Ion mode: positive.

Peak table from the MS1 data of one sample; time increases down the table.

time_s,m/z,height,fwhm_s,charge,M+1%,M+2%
295,1077.168,9.4e1,3,-,-,-
295,533.023,5.8e1,3,-,-,-
295,861.972,4.4e1,4,-,-,-
295,571.032,1.3e2,5,-,-,-
295,734.071,9.7e1,5,-,-,-
295,432.033,4.1e1,4,-,-,-
296,571.027,1.6e2,3,-,-,-
296,748.081,1.0e2,3,1,59,-
296,751.070,9.8e1,3,-,-,-
296,746.116,7.6e1,3,-,-,-
296,613.029,5.2e1,3,-,-,-
296,191.083,4.2e1,3,-,-,-
296,578.026,1.4e2,3,-,-,-
296,234.966,1.2e2,3,-,-,-
296,206.493,1.1e2,3,-,-,-
296,448.956,1.1e2,4,-,-,-
296,116.035,1.1e2,4,-,-,-
296,292.940,8.4e1,3,-,-,-
296,236.959,6.3e1,4,-,-,-
296,118.069,5.8e1,4,-,-,-
297,115.038,1.8e2,4,-,-,-
297,446.958,1.4e2,3,-,-,-
297,207.987,1.1e2,4,-,-,-
297,322.957,1.1e2,3,-,-,-
297,163.948,9.8e1,4,-,-,-
297,277.961,9.5e1,5,-,-,-
297,137.992,9.2e1,4,-,-,-
297,146.997,8.2e1,4,-,-,-
297,585.056,7.9e1,3,-,-,-
297,237.964,7.4e1,4,-,-,-
297,290.964,6.9e1,2,-,-,-
297,269.930,6.4e1,4,-,-,-
297,204.991,6.3e1,3,-,-,-
297,251.960,5.5e1,5,-,-,-
297,184.046,5.3e1,5,-,-,-
297,271.928,4.9e1,3,-,-,-
297,297.079,4.2e1,13,-,-,-
297,100.958,4.2e1,9,-,-,-
297,235.969,1.4e2,4,-,-,-
297,318.963,5.4e1,4,-,-,-
298,231.971,7.0e1,4,-,-,-
298,438.035,4.2e1,3,-,-,-
299,563.072,5.9e1,3,-,-,-
299,368.991,3.9e1,4,-,-,-
299,287.053,7.1e1,3,-,-,-
299,558.660,5.7e1,3,-,-,-
299,898.359,4.3e1,3,-,-,-
299,493.178,4.0e1,2,-,-,-
300,573.271,1.1e2,5,1,40,-
300,736.306,8.9e1,3,1,57,-
300,617.132,7.0e1,3,-,-,-
300,140.991,9.5e1,12,-,-,-
300,619.145,4.2e1,2,-,-,-
300,539.236,3.9e1,4,-,-,-
302,355.116,9.4e1,6,-,-,-
302,502.017,8.6e1,5,-,-,-
302,186.979,7.2e1,6,-,-,-
302,682.063,5.5e1,4,-,-,-
302,565.070,4.4e1,5,-,-,-
302,471.090,1.5e2,5,-,-,-
302,658.001,1.1e2,4,-,-,-
302,505.027,9.2e1,4,1,32,-
302,662.019,8.0e1,3,-,-,-
302,564.068,6.9e1,3,-,-,-
302,919.185,6.5e1,3,-,-,-
302,1025.095,6.0e1,2,-,-,-
302,574.988,5.8e1,5,-,-,-
302,398.995,5.0e1,4,-,-,-
302,587.082,5.0e1,3,-,-,-
302,1023.103,4.4e1,3,-,-,-
302,1022.082,4.4e1,4,-,-,-
302,543.043,4.4e1,7,-,-,-
302,585.062,4.2e1,4,-,-,-
302,865.105,4.1e1,3,-,-,-
302,947.137,3.7e1,2,-,-,-
303,804.061,1.4e2,3,-,-,-
303,303.468,1.2e2,2,-,-,-
303,659.005,8.9e1,4,-,-,-
303,595.166,8.8e1,4,-,-,-
303,129.054,7.8e1,3,-,-,-
303,551.035,7.7e1,2,-,-,-
303,806.066,7.7e1,4,-,-,-
303,576.986,6.9e1,5,-,-,-
303,403.991,6.8e1,5,-,-,-
303,301.033,6.6e1,4,-,-,-
303,550.052,5.5e1,2,-,-,-
303,498.024,5.3e1,3,-,-,-
303,441.173,5.0e1,3,-,-,-
303,922.145,8.8e1,3,-,-,-
303,441.019,8.7e1,5,1,38,-
303,545.048,6.2e1,5,-,-,-
303,503.020,3.7e1,4,-,-,-
304,397.994,1.5e2,5,-,-,-
304,474.042,1.1e2,4,-,-,-
304,317.062,8.7e1,3,-,-,-
304,476.035,5.5e1,3,-,-,-
304,498.241,3.8e1,4,-,-,-
305,140.996,8.8e1,4,-,-,-
305,112.016,7.8e1,7,-,-,-
305,350.117,7.5e1,3,-,-,-
306,801.218,5.5e1,3,1,51,-
306,423.209,4.6e1,5,-,-,-
306,203.110,3.7e1,3,-,-,-
307,141.959,7.8e1,13,-,-,-
309,184.986,1.6e2,510,-,-,-
310,651.258,4.9e1,6,-,-,-
311,140.953,9.5e1,6,-,-,-
311,250.983,5.7e1,5,-,-,-
313,182.963,5.7e1,21,-,-,-
313,140.993,9.9e1,10,-,-,-
314,617.264,5.2e1,3,-,-,-
314,139.988,7.4e1,19,-,-,-
315,335.062,5.1e1,2,-,-,-
315,481.183,4.1e1,4,-,-,-
315,537.113,7.3e1,5,-,-,-
315,339.068,6.4e1,4,-,-,-
315,501.144,3.9e1,2,-,-,-
315,579.173,3.7e1,9,-,-,-
316,487.126,1.1e2,4,-,-,-
316,488.123,4.8e1,4,-,-,-
316,593.075,4.1e1,3,-,-,-
316,799.310,6.5e1,5,1,36,-
316,783.308,4.4e1,3,1,57,-
316,539.103,3.9e1,5,-,-,-
317,429.053,4.1e1,4,-,-,-
317,427.049,7.4e1,4,-,-,-
318,839.329,7.1e1,4,1,54,-
318,141.958,7.6e1,12,-,-,-
319,145.955,1.1e2,128,-,-,-
320,130.968,3.8e1,19,-,-,-
320,114.958,5.2e1,25,-,-,-
321,147.935,7.7e1,37,-,-,-
321,128.952,5.0e1,44,-,-,-
321,297.080,3.8e1,7,-,-,-
321,357.048,3.7e1,3,-,-,-
322,592.181,4.1e1,3,-,-,-
323,898.359,1.5e2,7,1,61,-
323,898.370,1.7e2,4,1,53,20
323,736.311,6.1e1,5,1,38,-
324,178.991,5.2e1,34,-,-,-
324,142.988,4.2e1,10,-,-,-
324,207.063,4.1e1,8,-,-,-
326,178.992,5.0e1,7,-,-,-
327,182.962,6.7e1,24,-,-,-
327,142.991,4.8e1,6,-,-,-
328,225.149,4.2e1,4,-,-,-
328,207.139,7.5e1,6,-,-,-
328,287.053,7.1e1,3,-,-,-
328,433.107,4.1e1,3,-,-,-
329,133.975,6.3e1,68,-,-,-
330,140.996,8.6e1,14,-,-,-
330,137.963,6.2e1,4,-,-,-
331,130.065,1.3e2,4,1,15,-
331,460.979,5.4e1,3,-,-,-
331,297.076,4.1e1,5,-,-,-
331,389.601,7.1e1,4,2,40,-
331,146.062,4.6e1,23,-,-,-
332,720.274,1.0e2,3,1,74,-
332,193.049,6.6e1,5,-,-,-
332,736.280,4.8e1,4,-,-,-
332,317.064,1.0e2,4,-,-,-
333,692.285,7.1e1,4,-,-,-
334,186.977,6.9e1,5,-,-,-
334,142.991,4.5e1,9,-,-,-
335,147.936,7.5e1,3,-,-,-
338,601.266,3.8e1,4,-,-,-
338,304.049,9.3e1,4,-,-,-
338,161.956,3.9e1,3,-,-,-
339,207.156,8.1e1,4,-,-,-
339,224.109,7.9e1,4,-,-,-
339,229.142,6.0e1,4,-,-,-
339,128.951,4.2e1,8,-,-,-
339,297.080,3.7e1,14,-,-,-
339,603.280,1.2e2,4,-,-,-
339,373.044,4.7e1,3,-,-,-
339,551.133,3.9e1,5,-,-,-
340,621.293,4.4e1,3,-,-,-
340,149.023,4.1e1,67,-,-,-
341,369.118,1.8e2,4,-,-,-
341,615.157,3.9e1,2,-,-,-
342,207.066,6.2e1,5,-,-,-
343,100.958,3.8e1,10,-,-,-
343,809.325,1.0e2,3,1,53,-
343,140.994,9.9e1,17,-,-,-
344,186.975,9.6e1,3,-,-,-
345,738.315,3.9e1,2,-,-,-
346,140.952,1.0e2,52,-,-,-
347,128.953,3.6e1,7,-,-,-
347,182.963,5.6e1,17,-,-,-
347,439.196,4.1e1,3,-,-,-
348,139.988,7.6e1,33,-,-,-
348,171.148,6.3e1,3,-,-,-
348,186.955,4.4e1,5,-,-,-
349,182.960,5.3e1,5,-,-,-
349,128.053,8.4e1,3,-,-,-
349,293.978,5.9e1,4,-,-,-
350,147.933,8.4e1,21,-,-,-
350,515.138,7.6e1,3,-,-,-
351,459.220,1.3e2,3,1,27,-
351,241.200,6.5e1,4,-,-,-
351,211.168,5.5e1,3,-,-,-
352,770.282,8.1e1,3,-,-,-
352,831.220,6.4e1,5,1,82,-
353,395.607,1.6e2,4,2,43,-
353,763.259,1.5e2,3,2,72,-
353,368.650,1.5e2,5,2,66,-
353,1493.592,1.2e2,2,1,82,-
353,742.311,1.1e2,4,-,-,-
353,732.278,1.0e2,5,-,-,-
353,767.285,9.8e1,3,-,-,-
353,395.105,8.5e1,3,-,-,-
353,792.217,8.4e1,4,1,65,-
353,762.754,6.9e1,3,-,-,-
353,861.187,5.8e1,6,-,-,-
353,1525.534,5.8e1,3,1,101,-
353,789.221,5.6e1,5,-,-,-
353,860.195,5.2e1,3,-,-,-
353,399.106,5.0e1,2,-,-,-
353,393.107,5.0e1,4,-,-,-
353,842.218,4.8e1,4,-,-,-
353,600.245,4.6e1,4,-,-,-
353,791.224,4.6e1,3,-,-,-
353,719.273,3.9e1,4,-,-,-
353,835.222,3.8e1,4,-,-,-
353,838.236,1.4e2,4,1,48,65
353,828.213,1.2e2,4,1,56,74
353,742.322,1.2e2,4,-,-,-
353,756.290,1.1e2,5,-,-,-
353,1527.531,1.0e2,2,1,101,-
353,792.230,1.0e2,4,1,53,48
353,753.294,8.7e1,5,1,60,-
353,739.532,8.4e1,3,-,-,-
353,722.290,7.8e1,6,1,56,-
353,826.209,7.7e1,4,1,70,-
353,702.268,7.6e1,4,-,-,-
353,862.190,7.1e1,4,1,84,101
353,733.272,7.0e1,4,-,-,-
353,761.265,4.9e1,3,-,-,-
353,716.247,4.4e1,4,-,-,-
354,828.201,1.3e2,5,1,53,71
354,749.263,8.6e1,3,-,-,-
354,177.054,5.5e1,28,-,-,-
354,772.254,5.3e1,5,-,-,-
354,721.277,4.1e1,5,-,-,-
354,703.261,4.1e1,3,-,-,-
354,749.755,6.2e1,4,1,43,-
355,514.252,1.1e2,5,1,33,-
355,704.284,8.4e1,5,-,-,-
355,381.603,7.5e1,4,-,-,-
355,705.289,7.1e1,5,-,-,-
355,728.284,5.4e1,4,-,-,-
355,500.238,4.7e1,5,-,-,-
355,382.605,3.7e1,4,-,-,-
355,676.287,1.2e2,4,1,37,-
355,720.286,6.3e1,3,-,-,-
356,573.270,5.2e1,3,1,35,-
356,667.266,4.4e1,4,-,-,-
357,142.991,4.6e1,11,-,-,-
357,128.951,3.9e1,11,-,-,-
357,154.967,7.8e1,78,-,-,-
357,139.985,5.7e1,7,-,-,-
358,337.104,1.6e2,4,-,-,-
358,545.058,1.2e2,3,1,35,45
358,488.127,7.9e1,2,-,-,-
358,459.126,7.3e1,3,-,-,-
358,586.091,6.9e1,4,1,41,-
362,141.958,7.8e1,32,-,-,-
363,147.935,8.1e1,14,-,-,-
364,158.962,1.1e2,130,-,-,-
364,114.959,4.4e1,12,-,-,-
365,543.202,6.8e1,4,-,-,-
366,128.952,3.7e1,18,-,-,-
368,147.933,8.3e1,4,-,-,-
370,366.119,4.2e1,3,-,-,-
370,139.987,8.3e1,39,-,-,-
370,736.310,5.7e1,6,-,-,-
370,149.022,3.8e1,19,-,-,-
371,147.935,9.2e1,21,-,-,-
371,114.958,4.9e1,35,-,-,-
373,544.268,7.3e1,4,-,-,-
373,558.274,4.2e1,4,-,-,-
374,545.231,7.0e1,4,-,-,-
374,660.287,5.8e1,5,-,-,-
374,660.297,4.8e1,3,-,-,-
374,142.990,4.5e1,13,-,-,-
374,141.980,3.9e1,5,-,-,-
375,544.256,6.6e1,3,-,-,-
375,342.264,1.8e2,4,1,30,-
375,114.960,4.2e1,6,-,-,-
376,720.312,1.3e2,4,1,53,-
378,677.280,7.4e1,3,1,33,-
378,661.277,4.3e1,4,-,-,-
379,399.038,1.1e2,3,1,30,-
379,525.199,6.4e1,5,-,-,-
379,398.050,6.0e1,3,-,-,-
379,179.104,6.0e1,2,-,-,-
379,100.961,3.6e1,5,-,-,-
380,514.256,9.3e1,3,-,-,-
380,140.994,8.7e1,7,-,-,-
380,186.973,8.6e1,5,-,-,-
380,525.192,7.7e1,3,-,-,-
380,599.128,5.6e1,7,-,-,-
380,161.096,4.6e1,3,-,-,-
380,689.291,4.2e1,3,-,-,-
380,177.054,6.1e1,85,-,-,-
380,688.286,4.3e1,5,-,-,-
381,141.983,3.7e1,6,-,-,-
381,178.990,6.5e1,102,-,-,-
384,133.973,4.4e1,3,-,-,-
384,603.140,1.3e2,4,1,33,-
384,211.168,1.1e2,4,-,-,-
384,390.981,7.4e1,4,-,-,-
385,193.159,4.9e1,3,-,-,-
385,599.139,3.7e1,3,-,-,-
386,141.956,6.0e1,4,-,-,-
388,141.959,6.6e1,26,-,-,-
389,750.331,5.7e1,3,1,53,-
389,125.965,7.5e1,118,-,-,-
389,186.980,7.5e1,10,-,-,-
389,142.990,4.1e1,17,-,-,-
389,119.959,4.1e1,74,-,-,-
390,142.986,4.4e1,4,-,-,-
390,116.962,4.0e1,3,-,-,-
393,186.976,8.0e1,9,-,-,-
394,397.042,9.3e1,4,-,-,-
395,399.048,4.4e1,4,-,-,-
395,100.959,4.3e1,19,-,-,-
395,147.933,8.0e1,7,-,-,-
395,149.024,3.8e1,16,-,-,-
397,663.270,9.2e1,3,-,-,-
397,219.173,4.4e1,5,-,-,-
398,647.268,6.2e1,4,1,57,-
398,297.082,3.7e1,19,-,-,-
399,422.176,6.3e1,3,-,-,-
399,140.997,8.0e1,4,-,-,-
400,206.066,1.6e2,3,-,-,-
401,128.952,3.7e1,14,-,-,-
402,140.953,1.2e2,87,-,-,-
402,142.988,4.7e1,18,-,-,-
404,186.979,8.5e1,8,-,-,-
405,498.259,5.6e1,4,-,-,-
406,147.935,9.2e1,13,-,-,-
408,141.956,5.8e1,7,-,-,-
408,219.170,3.6e1,5,-,-,-
409,112.016,1.3e2,3,-,-,-
409,100.960,4.0e1,9,-,-,-
409,111.519,3.6e1,7,-,-,-
410,154.967,9.0e1,83,-,-,-
412,116.955,3.8e1,5,-,-,-
412,304.981,4.9e1,3,-,-,-
414,108.963,3.7e1,29,-,-,-
416,139.988,8.2e1,33,-,-,-
417,273.076,4.1e1,4,-,-,-
418,138.980,1.5e2,536,-,-,-
418,149.025,4.0e1,17,-,-,-
419,182.962,6.6e1,94,-,-,-
419,141.961,6.9e1,8,-,-,-
419,128.952,3.6e1,21,-,-,-
421,137.965,7.9e1,298,-,-,-
423,579.159,4.8e1,6,-,-,-
423,114.958,5.1e1,35,-,-,-
424,142.991,4.7e1,10,-,-,-
425,140.995,9.9e1,14,-,-,-
428,186.978,8.2e1,10,1,10,-
429,100.957,4.2e1,12,-,-,-
429,113.965,7.1e1,20,-,-,-
430,142.989,4.8e1,5,-,-,-
431,145.956,1.0e2,358,-,-,-
437,133.976,6.3e1,37,-,-,-
437,135.970,3.7e1,6,-,-,-
437,141.957,6.5e1,20,-,-,-
438,226.178,5.1e1,6,-,-,-
439,112.016,1.5e2,3,-,-,-
439,147.937,1.0e2,6,-,-,-
439,140.994,8.5e1,9,-,-,-
439,139.987,6.9e1,31,-,-,-
439,435.115,9.0e1,5,-,-,-
439,114.960,5.1e1,11,-,-,-
440,322.989,7.3e1,6,-,-,-
440,100.961,5.0e1,9,-,-,-
440,149.024,4.1e1,26,-,-,-
440,364.014,4.0e1,3,-,-,-
444,186.977,8.5e1,7,-,-,-
444,128.951,3.6e1,9,-,-,-
445,125.965,6.8e1,95,-,-,-
446,178.990,6.6e1,26,-,-,-
448,278.239,3.9e1,4,-,-,-
449,221.175,1.7e2,5,-,-,-
449,141.958,5.4e1,9,-,-,-
450,186.977,8.2e1,4,-,-,-
450,325.982,4.0e1,4,-,-,-
451,284.962,5.1e1,6,-,-,-
451,390.980,3.7e1,5,-,-,-
451,322.008,5.8e1,5,-,-,-
452,186.982,7.3e1,5,-,-,-
452,327.977,3.7e1,4,-,-,-
454,141.958,5.1e1,8,-,-,-
454,149.026,3.9e1,5,-,-,-
456,847.337,6.2e1,7,-,-,-
456,227.125,6.0e1,5,-,-,-
